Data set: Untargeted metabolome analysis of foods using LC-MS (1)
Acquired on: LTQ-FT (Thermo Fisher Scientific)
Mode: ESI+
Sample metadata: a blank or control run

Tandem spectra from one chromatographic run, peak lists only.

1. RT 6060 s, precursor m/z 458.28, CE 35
# MAJOR, >50%
440.21 / 441.40
# MODERATE, 10-50%
204.96 / 207.20 / 213.16 / 377.34 / 388.05 / 408.85 / 427.27 / 430.74

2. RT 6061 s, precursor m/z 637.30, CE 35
# MAJOR, >50%
581.29
# MINOR, <10%
445.34 / 525.36 / 619.18 / 620.30

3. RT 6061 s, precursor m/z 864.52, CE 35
# MAJOR, >50%
743.30 / 847.27
# MODERATE, 10-50%
477.37 / 846.05
# MINOR, <10%
253.15 / 315.31 / 479.19 / 494.58 / 697.70 / 864.76

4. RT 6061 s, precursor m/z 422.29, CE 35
# MAJOR, >50%
264.84 / 377.14 / 387.13 / 404.28
# MODERATE, 10-50%
146.97 / 153.09 / 229.24 / 246.95 / 357.50 / 372.81

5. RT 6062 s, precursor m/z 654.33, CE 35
# MAJOR, >50%
637.24
# MINOR, <10%
203.24 / 265.20 / 373.49 / 383.18 / 402.76 / 406.48 / 587.48 / 635.89

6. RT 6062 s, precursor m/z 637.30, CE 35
# MAJOR, >50%
581.40
# MODERATE, 10-50%
525.34

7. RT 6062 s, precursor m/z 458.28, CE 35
# MAJOR, >50%
440.32 / 441.32
# MODERATE, 10-50%
204.90 / 367.21 / 409.22 / 412.38 / 426.99
# MINOR, <10%
318.85 / 413.30 / 430.51

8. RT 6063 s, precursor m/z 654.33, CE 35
# MAJOR, >50%
638.36
# MINOR, <10%
287.16 / 329.01 / 390.48 / 402.20 / 432.38 / 458.83 / 524.51 / 601.86 / 636.98

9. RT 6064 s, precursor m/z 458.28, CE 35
# MAJOR, >50%
426.86 / 440.19
# MODERATE, 10-50%
182.83 / 189.01 / 199.07 / 236.79 / 323.04 / 387.24 / 409.05 / 441.39

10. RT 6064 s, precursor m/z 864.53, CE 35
# MAJOR, >50%
847.34
# MODERATE, 10-50%
477.23 / 743.45 / 845.87
# MINOR, <10%
329.27 / 353.26 / 493.75 / 521.12 / 676.75 / 803.08

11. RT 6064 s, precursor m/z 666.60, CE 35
# MAJOR, >50%
649.57
# MODERATE, 10-50%
337.14 / 399.21 / 431.91 / 502.59 / 622.75
# MINOR, <10%
193.08 / 215.98 / 369.19 / 389.32

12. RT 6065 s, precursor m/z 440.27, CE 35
# MAJOR, >50%
422.00
# MODERATE, 10-50%
277.14 / 353.29 / 378.29 / 386.87 / 395.60 / 423.20
# MINOR, <10%
201.34 / 340.17 / 409.11

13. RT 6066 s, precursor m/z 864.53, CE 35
# MAJOR, >50%
743.25 / 847.20
# MODERATE, 10-50%
639.41 / 817.52 / 827.82 / 846.13
# MINOR, <10%
353.22 / 520.85 / 697.40 / 815.70

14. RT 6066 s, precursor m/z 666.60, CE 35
# MAJOR, >50%
463.37 / 649.54
# MODERATE, 10-50%
309.57 / 311.49 / 355.29 / 401.16 / 409.06 / 457.75 / 531.26 / 624.41

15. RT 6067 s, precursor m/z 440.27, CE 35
# MAJOR, >50%
409.16 / 422.18
# MODERATE, 10-50%
164.95 / 236.91 / 275.07 / 287.28 / 386.98 / 391.25 / 405.31 / 423.30

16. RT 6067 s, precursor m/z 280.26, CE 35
# MAJOR, >50%
264.39
# MODERATE, 10-50%
245.62 / 246.41 / 263.77
# MINOR, <10%
129.23 / 181.02 / 197.36 / 204.90 / 219.41

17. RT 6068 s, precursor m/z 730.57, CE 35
# MAJOR, >50%
712.86 / 713.58
# MODERATE, 10-50%
263.33 / 411.28 / 425.49 / 456.51 / 523.07 / 571.39 / 581.37 / 663.59

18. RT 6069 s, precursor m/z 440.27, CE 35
# MAJOR, >50%
422.22
# MODERATE, 10-50%
245.48 / 351.37 / 373.35 / 404.98 / 421.59 / 423.19
# MINOR, <10%
135.13 / 191.12 / 202.39

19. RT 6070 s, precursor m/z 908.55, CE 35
# MAJOR, >50%
891.29
# MODERATE, 10-50%
335.53 / 353.20 / 477.30 / 608.74 / 649.85 / 787.47 / 908.17
# MINOR, <10%
683.68 / 892.09

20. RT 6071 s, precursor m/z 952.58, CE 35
# MAJOR, >50%
935.63
# MODERATE, 10-50%
430.98 / 699.00 / 739.89 / 825.32 / 831.42 / 900.07 / 923.80 / 934.36 / 936.50

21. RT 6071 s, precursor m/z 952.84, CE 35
# MAJOR, >50%
935.26 / 936.92
# MODERATE, 10-50%
399.39 / 415.36 / 431.12 / 433.31 / 476.89 / 491.58 / 639.91 / 831.15

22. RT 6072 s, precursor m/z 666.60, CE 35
# MAJOR, >50%
559.84 / 631.31
# MODERATE, 10-50%
289.21 / 451.70 / 489.93 / 495.65 / 510.77 / 610.74 / 620.24 / 648.05

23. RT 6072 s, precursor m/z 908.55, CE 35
# MAJOR, >50%
891.26
# MODERATE, 10-50%
787.44
# MINOR, <10%
476.94 / 545.47 / 547.06 / 608.97 / 610.80 / 803.44 / 847.77 / 873.21

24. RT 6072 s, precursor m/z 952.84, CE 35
# MAJOR, >50%
329.25 / 935.27 / 937.11
# MODERATE, 10-50%
419.52 / 432.15 / 700.84 / 831.13 / 891.31 / 921.88 / 935.95

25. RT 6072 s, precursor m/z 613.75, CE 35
# MAJOR, >50%
595.49 / 596.46
# MODERATE, 10-50%
204.87 / 302.33 / 479.03 / 501.27 / 546.55 / 564.47 / 569.27 / 570.53

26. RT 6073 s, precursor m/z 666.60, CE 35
# MAJOR, >50%
596.39 / 635.41 / 648.59
# MODERATE, 10-50%
269.27 / 385.11 / 478.68 / 531.94 / 578.88 / 604.49 / 617.44

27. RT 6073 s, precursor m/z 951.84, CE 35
# MAJOR, >50%
935.74
# MODERATE, 10-50%
447.50 / 472.36 / 486.61 / 951.95
# MINOR, <10%
648.85 / 683.03 / 786.57

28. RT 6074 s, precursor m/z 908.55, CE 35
# MAJOR, >50%
891.39
# MODERATE, 10-50%
310.43 / 329.23 / 532.41 / 774.86 / 777.40 / 787.39 / 803.27 / 890.54 / 908.76

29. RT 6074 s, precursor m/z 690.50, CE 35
# MAJOR, >50%
671.60 / 672.77
# MODERATE, 10-50%
341.35 / 457.25 / 481.19 / 545.06 / 561.61 / 571.59 / 641.22 / 653.80

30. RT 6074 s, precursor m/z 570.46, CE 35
# MAJOR, >50%
553.31
# MINOR, <10%
305.98 / 353.42 / 371.36 / 528.97 / 535.30 / 551.98
